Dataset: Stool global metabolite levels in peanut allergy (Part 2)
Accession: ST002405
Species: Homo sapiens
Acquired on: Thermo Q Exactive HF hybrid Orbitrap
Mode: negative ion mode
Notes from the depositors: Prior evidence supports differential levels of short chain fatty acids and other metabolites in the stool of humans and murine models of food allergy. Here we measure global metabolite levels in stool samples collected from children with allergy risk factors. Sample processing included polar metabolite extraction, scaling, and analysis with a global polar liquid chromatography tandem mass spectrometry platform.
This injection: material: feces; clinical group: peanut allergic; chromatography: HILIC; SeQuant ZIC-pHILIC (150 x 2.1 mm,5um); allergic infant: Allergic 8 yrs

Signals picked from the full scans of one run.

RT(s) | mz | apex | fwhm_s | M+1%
202 | 200.180 | 1.0e5 | 7 | -
202 | 461.292 | 1.0e5 | 14 | -
202 | 179.035 | 1.0e5 | 8 | -
202 | 262.018 | 9.1e4 | 9 | -
202 | 341.196 | 9.0e4 | 34 | -
202 | 467.242 | 8.8e4 | 9 | -
202 | 438.285 | 8.3e4 | 11 | -
202 | 182.112 | 7.5e4 | 13 | -
202 | 140.071 | 5.7e4 | 10 | -
203 | 239.129 | 2.8e5 | 11 | -
203 | 437.290 | 2.7e5 | 16 | -
203 | 224.142 | 2.7e5 | 31 | -
203 | 231.131 | 2.7e5 | 13 | 38
203 | 328.225 | 2.2e5 | 11 | -
203 | 463.354 | 2.2e5 | 19 | -
203 | 233.101 | 2.1e5 | 16 | 40
203 | 467.302 | 2.0e5 | 24 | -
203 | 285.207 | 2.0e5 | 9 | -
203 | 477.307 | 1.8e5 | 12 | -
203 | 421.332 | 1.7e5 | 18 | -
203 | 305.284 | 1.7e5 | 7 | -
203 | 267.135 | 1.5e5 | 11 | -
203 | 242.160 | 1.5e5 | 7 | -
203 | 501.322 | 1.4e5 | 21 | -
203 | 246.656 | 1.4e5 | 26 | -
203 | 212.129 | 1.3e5 | 7 | -
203 | 397.213 | 1.2e5 | 10 | -
203 | 215.136 | 1.2e5 | 9 | -
203 | 199.126 | 1.2e5 | 7 | -
203 | 463.270 | 1.1e5 | 9 | -
203 | 403.249 | 1.1e5 | 16 | -
203 | 297.134 | 1.1e5 | 10 | -
203 | 465.285 | 1.0e5 | 31 | -
203 | 142.601 | 9.8e4 | 9 | -
203 | 377.233 | 8.9e4 | 7 | -
203 | 985.625 | 8.8e4 | 9 | -
203 | 141.091 | 7.8e4 | 14 | -
205 | 211.097 | 2.9e5 | 11 | -
205 | 301.145 | 2.3e5 | 11 | -
205 | 143.076 | 2.2e5 | 13 | -
205 | 297.080 | 1.9e5 | 11 | -
205 | 227.071 | 1.7e5 | 28 | -
205 | 343.046 | 1.4e5 | 14 | -
205 | 180.080 | 1.3e5 | 11 | -
205 | 296.073 | 1.2e5 | 14 | -
205 | 188.112 | 1.1e5 | 7 | -
205 | 348.193 | 1.0e5 | 7 | -
205 | 240.075 | 1.0e5 | 20 | -
205 | 114.935 | 9.7e4 | 11 | -
205 | 187.070 | 9.6e4 | 7 | -
205 | 153.018 | 9.0e4 | 12 | -
205 | 299.122 | 8.7e4 | 11 | -
205 | 479.301 | 8.5e4 | 21 | -
205 | 469.226 | 7.3e4 | 11 | -
205 | 246.077 | 7.3e4 | 11 | -
205 | 204.126 | 6.8e4 | 22 | -
207 | 193.014 | 2.7e5 | 7 | -
207 | 272.093 | 2.6e5 | 11 | -
207 | 267.160 | 2.6e5 | 9 | -
207 | 451.343 | 2.0e5 | 14 | -
207 | 283.146 | 1.8e5 | 15 | 48
207 | 204.091 | 1.4e5 | 7 | -
207 | 107.049 | 1.2e5 | 7 | -
207 | 195.030 | 1.1e5 | 11 | -
207 | 253.119 | 9.0e4 | 19 | -
207 | 269.139 | 8.0e4 | 22 | -
207 | 389.254 | 7.7e4 | 20 | -
207 | 223.061 | 6.3e4 | 11 | -
209 | 487.306 | 2.6e5 | 9 | -
209 | 214.609 | 1.7e5 | 9 | -
209 | 373.072 | 1.5e5 | 17 | -
209 | 169.105 | 1.5e5 | 11 | -
209 | 333.170 | 1.4e5 | 11 | -
209 | 227.092 | 1.2e5 | 25 | -
209 | 242.152 | 1.2e5 | 18 | -
209 | 439.269 | 9.9e4 | 15 | -
209 | 226.108 | 9.4e4 | 24 | -
209 | 323.113 | 8.7e4 | 18 | -
209 | 437.326 | 5.8e4 | 7 | -
209 | 205.134 | 5.5e4 | 11 | -
211 | 138.055 | 2.9e5 | 7 | -
211 | 198.125 | 2.9e5 | 11 | -
211 | 471.242 | 2.8e5 | 9 | 50
211 | 473.327 | 2.4e5 | 11 | 46
211 | 210.126 | 2.0e5 | 17 | -
211 | 481.317 | 2.0e5 | 15 | -
211 | 197.118 | 1.8e5 | 13 | -
211 | 345.228 | 1.7e5 | 11 | -
211 | 198.080 | 1.7e5 | 15 | -
211 | 236.115 | 1.7e5 | 11 | -
211 | 216.124 | 1.6e5 | 11 | -
211 | 463.307 | 1.3e5 | 15 | -
211 | 228.136 | 1.2e5 | 9 | -
211 | 243.123 | 1.2e5 | 13 | -
211 | 365.233 | 1.2e5 | 22 | -
211 | 290.103 | 1.1e5 | 13 | -
211 | 387.239 | 1.1e5 | 29 | -
211 | 257.151 | 1.0e5 | 11 | -
211 | 450.297 | 1.0e5 | 15 | -
211 | 208.093 | 1.0e5 | 22 | -
211 | 213.602 | 1.0e5 | 9 | -
211 | 218.123 | 9.3e4 | 17 | -
211 | 278.103 | 4.7e4 | 25 | -
212 | 264.124 | 2.6e5 | 7 | -
212 | 261.128 | 2.4e5 | 9 | -
212 | 232.139 | 2.3e5 | 7 | -
212 | 267.124 | 2.3e5 | 7 | -
212 | 171.102 | 2.2e5 | 24 | -
212 | 241.099 | 1.9e5 | 7 | -
212 | 162.096 | 1.9e5 | 9 | -
212 | 218.141 | 1.9e5 | 13 | -
212 | 136.068 | 1.9e5 | 8 | -
212 | 206.123 | 1.8e5 | 9 | -
212 | 177.120 | 1.8e5 | 7 | -
212 | 242.107 | 1.8e5 | 22 | -
212 | 325.202 | 1.7e5 | 24 | -
212 | 185.118 | 1.7e5 | 15 | -
212 | 421.258 | 1.6e5 | 13 | -
212 | 291.134 | 1.6e5 | 9 | -
212 | 199.133 | 1.6e5 | 17 | -
212 | 397.259 | 1.6e5 | 13 | -
212 | 221.147 | 1.5e5 | 16 | -
212 | 121.780 | 1.4e5 | 20 | -
212 | 334.177 | 1.1e5 | 13 | -
212 | 364.187 | 8.1e4 | 17 | -
212 | 369.228 | 8.0e4 | 22 | -
212 | 159.058 | 7.0e4 | 20 | -
212 | 337.159 | 6.9e4 | 18 | -
212 | 335.161 | 6.5e4 | 13 | -
212 | 240.154 | 6.0e4 | 23 | -
212 | 371.230 | 5.8e4 | 19 | -
212 | 385.223 | 5.8e4 | 17 | -
212 | 513.344 | 5.0e4 | 15 | -
214 | 257.130 | 2.8e5 | 11 | -
214 | 257.139 | 2.8e5 | 15 | -
214 | 115.097 | 2.8e5 | 8 | -
214 | 209.081 | 2.6e5 | 13 | -
214 | 263.130 | 1.9e5 | 17 | -
214 | 253.144 | 1.7e5 | 20 | -
214 | 283.118 | 1.7e5 | 11 | -
214 | 511.326 | 1.7e5 | 11 | -
214 | 605.297 | 1.5e5 | 6 | -
214 | 357.214 | 9.5e4 | 17 | -
214 | 96.221 | 9.3e4 | 18 | -
214 | 77.940 | 8.7e4 | 11 | -
214 | 261.160 | 8.7e4 | 19 | -
214 | 253.108 | 8.5e4 | 18 | -
214 | 166.081 | 8.0e4 | 9 | -
214 | 170.112 | 7.9e4 | 15 | -
214 | 157.086 | 7.7e4 | 15 | -
214 | 86.360 | 7.6e4 | 15 | -
214 | 77.746 | 7.2e4 | 11 | -
214 | 203.118 | 7.0e4 | 11 | -
214 | 256.119 | 7.0e4 | 11 | -
214 | 70.694 | 6.8e4 | 14 | -
214 | 199.097 | 6.0e4 | 9 | -
214 | 413.253 | 5.7e4 | 10 | -
214 | 174.943 | 5.5e4 | 14 | -
216 | 300.193 | 2.6e5 | 11 | -
216 | 302.145 | 2.6e5 | 8 | -
216 | 257.175 | 2.5e5 | 13 | -
216 | 112.722 | 2.4e5 | 8 | -
216 | 251.128 | 2.4e5 | 16 | -
216 | 113.247 | 2.3e5 | 8 | -
216 | 271.191 | 2.2e5 | 8 | -
216 | 607.312 | 2.1e5 | 9 | -
216 | 254.152 | 2.1e5 | 8 | -
216 | 359.207 | 2.1e5 | 11 | -
216 | 283.154 | 2.1e5 | 13 | -
216 | 178.442 | 1.9e5 | 8 | -
216 | 184.097 | 1.9e5 | 18 | -
216 | 68.984 | 1.9e5 | 14 | -
216 | 299.186 | 1.8e5 | 10 | -
216 | 202.108 | 1.6e5 | 17 | -
216 | 395.243 | 8.3e4 | 15 | -
216 | 107.875 | 7.6e4 | 18 | -
216 | 417.249 | 6.5e4 | 16 | -
216 | 268.669 | 4.8e4 | 9 | -
216 | 357.192 | 4.7e4 | 11 | -
218 | 237.124 | 2.1e5 | 18 | -
218 | 301.202 | 1.8e5 | 12 | -
218 | 116.070 | 1.5e5 | 14 | -
218 | 113.050 | 1.1e5 | 11 | -
218 | 96.224 | 9.6e4 | 15 | -
218 | 86.361 | 6.7e4 | 13 | -
218 | 77.942 | 6.6e4 | 7 | -
220 | 150.097 | 2.7e5 | 11 | -
220 | 166.053 | 2.1e5 | 11 | -
220 | 241.072 | 1.1e5 | 13 | -
220 | 202.028 | 1.0e5 | 14 | -
220 | 175.027 | 8.0e4 | 14 | -
220 | 107.876 | 7.6e4 | 13 | -
220 | 174.944 | 5.4e4 | 11 | -
222 | 127.076 | 1.9e5 | 29 | -
222 | 293.151 | 1.9e5 | 32 | -
222 | 465.369 | 1.1e5 | 26 | -
222 | 319.264 | 1.0e5 | 31 | -
222 | 213.076 | 1.0e5 | 12 | -
222 | 267.087 | 9.6e4 | 9 | -
222 | 176.989 | 8.8e4 | 9 | -
222 | 213.124 | 3.9e4 | 10 | -
223 | 197.968 | 2.8e5 | 18 | -
223 | 130.087 | 2.4e5 | 24 | -
223 | 208.061 | 1.2e5 | 24 | -
223 | 220.178 | 1.1e5 | 38 | -
223 | 321.145 | 1.1e5 | 65 | -
223 | 467.338 | 7.2e4 | 8 | -
225 | 197.969 | 2.7e5 | 12 | -
225 | 187.060 | 2.2e5 | 23 | -
225 | 165.016 | 2.1e5 | 14 | -
225 | 316.187 | 1.3e5 | 28 | -
225 | 119.049 | 1.1e5 | 14 | -
225 | 167.034 | 1.0e5 | 11 | -
225 | 215.055 | 7.5e4 | 8 | -
225 | 107.873 | 7.3e4 | 28 | -
225 | 86.357 | 7.2e4 | 5 | -
225 | 121.777 | 6.5e4 | 8 | -
225 | 453.322 | 4.6e4 | 20 | -
227 | 147.044 | 2.0e5 | 11 | -
227 | 85.065 | 1.1e5 | 14 | -
227 | 271.155 | 9.3e4 | 25 | -
227 | 271.136 | 8.9e4 | 7 | -
227 | 151.039 | 8.8e4 | 27 | -
227 | 96.968 | 6.8e4 | 11 | -
227 | 87.008 | 6.5e4 | 14 | -
227 | 241.108 | 5.7e4 | 19 | -
228 | 243.114 | 1.9e5 | 31 | -
228 | 133.075 | 1.8e5 | 20 | -
228 | 116.071 | 1.8e5 | 25 | -
228 | 236.056 | 1.6e5 | 47 | -
228 | 233.093 | 9.5e4 | 28 | -
228 | 154.086 | 8.7e4 | 8 | -
228 | 285.098 | 8.0e4 | 16 | -
228 | 90.970 | 7.4e4 | 12 | -
228 | 359.113 | 6.4e4 | 18 | -
228 | 284.267 | 6.3e4 | 14 | -
228 | 339.105 | 5.0e4 | 6 | -
229 | 130.087 | 2.7e5 | 35 | -
229 | 233.603 | 1.4e5 | 16 | -
229 | 192.066 | 1.2e5 | 29 | -
229 | 175.097 | 1.1e5 | 18 | -
229 | 123.044 | 8.8e4 | 8 | -
229 | 245.139 | 7.6e4 | 10 | -
229 | 247.112 | 7.5e4 | 12 | -
229 | 91.039 | 5.3e4 | 4 | -
229 | 114.055 | 5.1e4 | 10 | -
229 | 194.090 | 4.8e4 | 6 | -
231 | 174.055 | 1.7e5 | 12 | -
231 | 468.214 | 1.3e5 | 19 | -
231 | 147.045 | 1.3e5 | 7 | -
231 | 305.120 | 1.1e5 | 15 | -
231 | 237.076 | 1.0e5 | 15 | -
231 | 209.067 | 1.0e5 | 37 | -
231 | 243.160 | 8.1e4 | 22 | -
231 | 235.061 | 7.5e4 | 32 | -
231 | 123.901 | 6.4e4 | 10 | -
231 | 172.138 | 6.2e4 | 25 | -
231 | 136.076 | 5.6e4 | 16 | -
231 | 361.129 | 5.4e4 | 12 | -
231 | 275.238 | 4.8e4 | 8 | -
231 | 89.038 | 4.4e4 | 21 | -
232 | 173.081 | 1.5e5 | 10 | -
232 | 157.123 | 1.4e5 | 23 | -
232 | 165.017 | 1.3e5 | 20 | -
232 | 171.066 | 7.4e4 | 15 | -
232 | 227.140 | 5.9e4 | 10 | -
232 | 131.086 | 4.7e4 | 17 | -
234 | 101.023 | 9.9e4 | 6 | -
234 | 181.086 | 6.7e4 | 7 | -
234 | 167.062 | 5.1e4 | 14 | -
234 | 243.616 | 4.6e4 | 19 | -
234 | 215.092 | 4.3e4 | 16 | -
234 | 160.063 | 4.2e4 | 15 | -
234 | 131.016 | 3.9e4 | 14 | -
235 | 143.071 | 2.8e5 | 54 | -
235 | 147.044 | 1.6e5 | 12 | -
235 | 111.019 | 1.0e5 | 16 | -
235 | 103.064 | 8.4e4 | 5 | -
235 | 269.067 | 8.3e4 | 27 | -
235 | 171.138 | 7.3e4 | 17 | -
235 | 80.011 | 6.7e4 | 20 | -
235 | 131.427 | 6.5e4 | 15 | -
235 | 483.332 | 5.8e4 | 7 | -
235 | 130.715 | 5.3e4 | 21 | -
235 | 93.018 | 5.0e4 | 7 | -
235 | 268.119 | 4.9e4 | 8 | -
235 | 205.050 | 4.5e4 | 11 | -
235 | 122.967 | 4.4e4 | 7 | -
235 | 259.097 | 4.3e4 | 19 | -
235 | 243.135 | 3.9e4 | 20 | -
236 | 173.081 | 1.7e5 | 15 | -
236 | 173.045 | 1.0e5 | 27 | -
236 | 92.020 | 6.6e4 | 15 | -
236 | 149.000 | 5.4e4 | 10 | -
236 | 198.077 | 4.5e4 | 10 | -
236 | 321.134 | 4.0e4 | 12 | -
236 | 89.008 | 3.9e4 | 26 | -
236 | 234.077 | 3.8e4 | 14 | -
238 | 143.107 | 1.4e5 | 15 | -
238 | 172.990 | 1.0e5 | 12 | -
238 | 101.049 | 8.5e4 | 10 | -
238 | 151.005 | 8.2e4 | 7 | -
238 | 247.119 | 7.4e4 | 29 | -
238 | 103.039 | 4.8e4 | 32 | -
238 | 223.108 | 4.2e4 | 20 | -
238 | 131.055 | 4.2e4 | 10 | -
239 | 215.946 | 7.0e4 | 8 | -
239 | 317.139 | 6.7e4 | 23 | -
239 | 278.257 | 4.4e4 | 18 | -
239 | 305.103 | 4.3e4 | 17 | -
239 | 301.165 | 4.2e4 | 11 | -
239 | 240.087 | 4.2e4 | 34 | -
239 | 138.055 | 4.2e4 | 10 | -
239 | 91.037 | 3.8e4 | 18 | -
240 | 173.045 | 1.1e5 | 11 | -
240 | 87.044 | 9.7e4 | 27 | -
240 | 237.113 | 7.5e4 | 36 | -
240 | 98.024 | 6.3e4 | 11 | -
240 | 167.974 | 5.7e4 | 4 | -
240 | 280.094 | 5.7e4 | 17 | -
242 | 241.119 | 1.0e5 | 58 | -
242 | 253.071 | 8.3e4 | 31 | -
242 | 239.092 | 5.9e4 | 13 | -
242 | 74.990 | 5.3e4 | 18 | -
242 | 375.108 | 4.5e4 | 18 | -
242 | 107.876 | 4.4e4 | 7 | -
242 | 225.040 | 3.9e4 | 21 | -
243 | 88.039 | 1.1e5 | 9 | -
243 | 147.045 | 9.0e4 | 12 | -
243 | 117.018 | 5.2e4 | 5 | -
243 | 217.107 | 5.1e4 | 11 | -
243 | 90.970 | 5.1e4 | 16 | -
243 | 327.217 | 4.7e4 | 11 | -
245 | 100.819 | 1.4e5 | 16 | -
245 | 116.071 | 1.3e5 | 10 | -
245 | 101.301 | 1.3e5 | 16 | -
245 | 129.055 | 1.3e5 | 13 | -
245 | 151.039 | 1.1e5 | 16 | -
245 | 111.019 | 1.0e5 | 11 | -
245 | 133.076 | 6.1e4 | 7 | -
245 | 284.267 | 6.0e4 | 9 | -
245 | 275.104 | 4.7e4 | 20 | -
245 | 80.964 | 4.2e4 | 7 | -
245 | 297.098 | 4.0e4 | 12 | -
246 | 131.098 | 2.8e5 | 13 | -
246 | 330.106 | 1.1e5 | 29 | -
246 | 96.969 | 1.0e5 | 23 | -
246 | 132.048 | 7.3e4 | 4 | -
246 | 149.089 | 5.3e4 | 6 | -
246 | 124.039 | 4.6e4 | 12 | -
246 | 96.976 | 4.0e4 | 31 | -
247 | 103.065 | 1.9e5 | 8 | -
247 | 135.016 | 6.9e4 | 16 | -
247 | 171.139 | 5.8e4 | 18 | -
247 | 103.067 | 5.4e4 | 11 | -
247 | 168.029 | 4.0e4 | 9 | -
249 | 201.076 | 1.1e5 | 54 | -
249 | 259.155 | 7.8e4 | 15 | -
249 | 249.050 | 5.8e4 | 13 | -
249 | 125.035 | 5.6e4 | 8 | -
249 | 107.878 | 4.3e4 | 17 | -
250 | 371.077 | 1.3e5 | 20 | 37
250 | 403.140 | 1.1e5 | 32 | 19
250 | 135.072 | 9.7e4 | 28 | -
250 | 193.053 | 9.6e4 | 11 | -
250 | 132.048 | 9.3e4 | 5 | -
250 | 171.066 | 8.0e4 | 34 | -
250 | 145.050 | 5.2e4 | 20 | -
250 | 152.038 | 4.8e4 | 10 | -
250 | 93.018 | 4.7e4 | 7 | -
250 | 211.083 | 4.4e4 | 16 | -
251 | 109.029 | 2.7e5 | 11 | -
251 | 144.975 | 2.6e5 | 84 | -
251 | 166.054 | 2.4e5 | 42 | -
251 | 224.092 | 1.8e5 | 56 | -
251 | 229.081 | 9.5e4 | 63 | -
251 | 91.070 | 8.4e4 | 31 | -
251 | 98.024 | 8.1e4 | 11 | -
251 | 159.102 | 5.7e4 | 5 | -
251 | 233.155 | 5.4e4 | 16 | -
251 | 195.029 | 4.6e4 | 7 | -
251 | 264.088 | 4.5e4 | 13 | -
253 | 233.603 | 8.2e4 | 8 | -
253 | 490.325 | 5.5e4 | 6 | -
253 | 182.011 | 5.3e4 | 9 | -
253 | 242.103 | 5.1e4 | 12 | -
253 | 122.967 | 4.7e4 | 6 | -
253 | 93.000 | 4.6e4 | 42 | -
253 | 179.057 | 4.3e4 | 21 | -
254 | 116.071 | 1.6e5 | 9 | -
254 | 229.119 | 9.4e4 | 52 | -
254 | 227.103 | 7.7e4 | 45 | -
254 | 395.007 | 7.1e4 | 18 | -
254 | 176.071 | 4.0e4 | 8 | -
254 | 96.225 | 4.0e4 | 14 | -
254 | 141.055 | 3.9e4 | 27 | -
255 | 101.049 | 1.0e5 | 14 | -
255 | 111.019 | 8.3e4 | 16 | -
255 | 210.077 | 7.2e4 | 22 | -
255 | 129.091 | 6.7e4 | 26 | -
